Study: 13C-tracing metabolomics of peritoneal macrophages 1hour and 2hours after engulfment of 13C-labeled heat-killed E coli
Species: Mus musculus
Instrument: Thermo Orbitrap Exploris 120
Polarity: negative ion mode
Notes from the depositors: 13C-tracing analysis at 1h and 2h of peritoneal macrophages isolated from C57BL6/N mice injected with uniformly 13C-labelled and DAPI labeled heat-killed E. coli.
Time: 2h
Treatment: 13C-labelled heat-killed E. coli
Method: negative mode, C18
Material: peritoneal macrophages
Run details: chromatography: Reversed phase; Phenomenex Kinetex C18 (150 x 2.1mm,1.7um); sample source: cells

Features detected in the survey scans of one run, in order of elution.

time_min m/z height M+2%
3.39 888.532 8.3e4 -
3.39 173.046 8.2e4 -
3.39 747.517 5.4e5 -
3.39 192.083 1.3e5 -
3.39 411.234 1.3e5 -
3.39 402.143 1.2e5 -
3.39 309.174 1.1e5 -
3.39 83.170 6.7e4 -
3.40 792.532 1.0e5 -
3.40 743.543 1.0e5 -
3.40 313.165 9.8e4 -
3.40 481.116 9.7e4 -
3.40 112.015 9.1e4 -
3.40 166.994 8.8e4 -
3.40 885.550 8.4e4 -
3.40 595.370 7.0e4 -
3.40 866.591 1.4e5 -
3.40 298.156 1.3e5 -
3.40 353.200 6.9e4 -
3.41 795.551 1.3e5 -
3.41 650.305 8.4e4 -
3.41 281.249 8.3e4 -
3.41 91.317 1.9e5 -
3.41 899.494 1.8e5 -
3.41 826.559 1.4e5 -
3.41 523.341 1.2e5 -
3.41 493.188 1.1e5 -
3.41 787.532 1.1e5 -
3.41 443.232 8.7e4 -
3.41 484.331 8.7e4 -
3.41 447.245 7.6e4 -
3.41 348.093 7.3e4 -
3.41 140.986 6.1e4 -
3.41 411.170 1.3e5 -
3.41 295.264 1.3e5 -
3.41 665.316 1.3e5 -
3.41 266.151 1.3e5 -
3.41 337.018 1.1e5 -
3.41 339.231 9.4e4 -
3.42 929.605 9.8e4 -
3.42 671.298 8.0e4 -
3.42 867.595 7.2e4 -
3.42 844.545 2.0e5 -
3.42 341.044 1.5e5 -
3.43 437.305 2.6e5 -
3.43 381.240 1.5e5 -
3.43 97.328 1.1e5 -
3.43 611.329 1.0e5 -
3.43 119.933 9.8e4 -
3.43 91.816 9.5e4 -
3.43 178.913 9.4e4 -
3.43 808.562 8.0e4 -
3.43 344.170 2.2e5 -
3.43 798.559 1.1e5 -
3.43 866.547 8.9e4 -
3.43 821.626 7.8e4 -
3.43 418.344 7.4e4 -
3.44 752.588 4.0e5 -
3.44 197.077 1.3e5 -
3.44 240.081 1.1e5 -
3.44 91.317 2.0e5 -
3.44 444.262 1.6e5 -
3.44 573.322 1.2e5 -
3.44 686.471 1.1e5 -
3.44 799.555 1.0e5 -
3.45 509.384 2.9e5 -
3.45 822.651 2.7e5 -
3.45 681.543 1.7e5 -
3.45 119.947 1.2e5 -
3.45 511.334 1.2e5 -
3.45 141.936 1.0e5 -
3.45 457.275 8.4e4 -
3.45 398.258 6.9e4 -
3.45 759.578 6.6e4 -
3.45 725.532 1.2e5 -
3.45 846.438 1.0e5 -
3.45 305.216 8.2e4 -
3.46 389.292 2.2e5 -
3.46 677.448 9.0e4 -
3.46 161.914 2.0e5 -
3.46 147.019 1.2e5 -
3.46 365.289 1.2e5 -
3.46 118.970 9.0e4 -
3.46 671.298 7.9e4 -
3.46 116.926 4.0e5 -
3.46 125.900 1.1e5 -
3.46 761.562 6.6e4 -
3.46 288.073 6.3e4 -
3.47 529.297 9.4e4 -
3.47 701.539 9.4e4 -
3.47 687.540 9.0e4 -
3.47 129.056 7.7e4 -
3.47 217.854 4.1e5 -
3.47 75.284 2.3e5 -
3.47 127.341 1.6e5 -
3.47 256.236 1.2e5 -
3.47 97.328 8.9e4 -
3.47 703.596 7.5e4 -
3.48 824.577 1.4e5 -
3.48 839.563 1.1e5 -
3.48 160.911 1.0e5 -
3.48 754.576 9.6e4 -
3.48 631.366 8.0e4 -
3.48 872.694 7.1e4 -
3.48 509.385 3.3e5 -
3.48 580.360 8.9e4 -
3.48 107.923 7.2e4 -
3.49 248.582 1.7e5 -
3.49 660.381 1.5e5 -
3.49 345.174 1.0e5 -
3.49 389.333 7.0e4 -
3.49 291.066 1.5e5 -
3.49 481.115 9.6e4 -
3.49 763.510 7.5e4 -
3.49 526.204 5.9e4 -
3.50 509.385 3.4e5 -
3.50 366.222 2.5e5 -
3.50 774.636 1.2e5 -
3.50 871.691 1.2e5 -
3.50 351.087 7.8e4 -
3.50 389.326 2.2e5 -
3.50 759.509 2.0e5 -
3.50 704.569 1.9e5 -
3.50 411.288 1.2e5 -
3.50 411.170 1.0e5 -
3.50 145.027 1.0e5 -
3.50 395.239 9.9e4 -
3.50 145.965 6.5e4 -
3.50 800.558 5.2e4 -
3.50 846.438 5.7e4 -
3.51 524.381 2.6e5 -
3.51 797.555 1.3e5 -
3.51 255.088 9.4e4 -
3.51 281.249 7.7e4 -
3.51 369.268 5.4e5 -
3.51 840.532 3.3e5 -
3.51 110.899 9.8e4 -
3.51 429.245 7.8e4 -
3.52 547.235 1.3e5 -
3.52 417.211 7.1e4 -
3.52 713.426 1.1e5 -
3.52 521.387 1.1e5 -
3.52 256.846 8.8e4 -
3.52 327.180 8.1e4 -
3.52 148.994 6.5e4 -
3.53 341.161 1.0e5 -
3.53 791.403 9.6e4 -
3.53 115.921 9.4e4 -
3.53 119.947 9.1e4 -
3.53 467.232 8.6e4 -
3.53 808.563 8.4e4 -
3.53 153.871 8.0e4 -
3.53 848.454 7.8e4 -
3.53 461.349 7.8e4 -
3.53 781.571 7.2e4 -
3.53 659.379 2.7e5 -
3.53 389.326 2.0e5 -
3.53 874.490 1.2e5 -
3.53 178.067 1.1e5 -
3.53 425.071 5.8e4 -
3.54 91.317 2.1e5 -
3.54 769.550 1.6e5 -
3.54 439.301 1.6e5 -
3.54 348.093 1.0e5 -
3.54 97.328 9.3e4 -
3.54 458.261 8.4e4 -
3.54 176.884 7.4e4 -
3.54 398.258 7.1e4 -
3.54 160.937 2.3e5 -
3.54 539.326 1.2e5 -
3.54 597.368 1.0e5 -
3.54 277.057 7.5e4 -
3.55 127.341 1.7e5 -
3.55 71.014 1.0e5 -
3.55 299.045 7.5e4 -
3.55 389.292 2.5e5 -
3.55 681.543 2.5e5 -
3.55 845.548 1.4e5 -
3.55 777.559 1.4e5 -
3.55 866.547 1.3e5 -
3.55 743.543 9.8e4 -
3.55 787.533 8.2e4 -
3.55 159.942 1.9e5 -
3.55 112.999 1.4e5 -
3.55 160.943 1.3e5 -
3.55 151.874 1.1e5 -
3.56 850.647 1.4e5 -
3.56 127.341 1.4e5 -
3.56 753.590 1.2e5 -
3.56 591.341 1.1e5 -
3.56 444.260 9.1e4 -
3.56 753.548 7.4e4 -
3.56 355.029 5.2e4 -
3.56 369.268 4.1e5 -
3.56 756.530 3.7e5 -
3.56 366.222 1.6e5 -
3.56 682.546 1.4e5 -
3.56 121.030 1.4e5 -
3.56 377.300 1.3e5 -
3.56 826.496 1.2e5 -
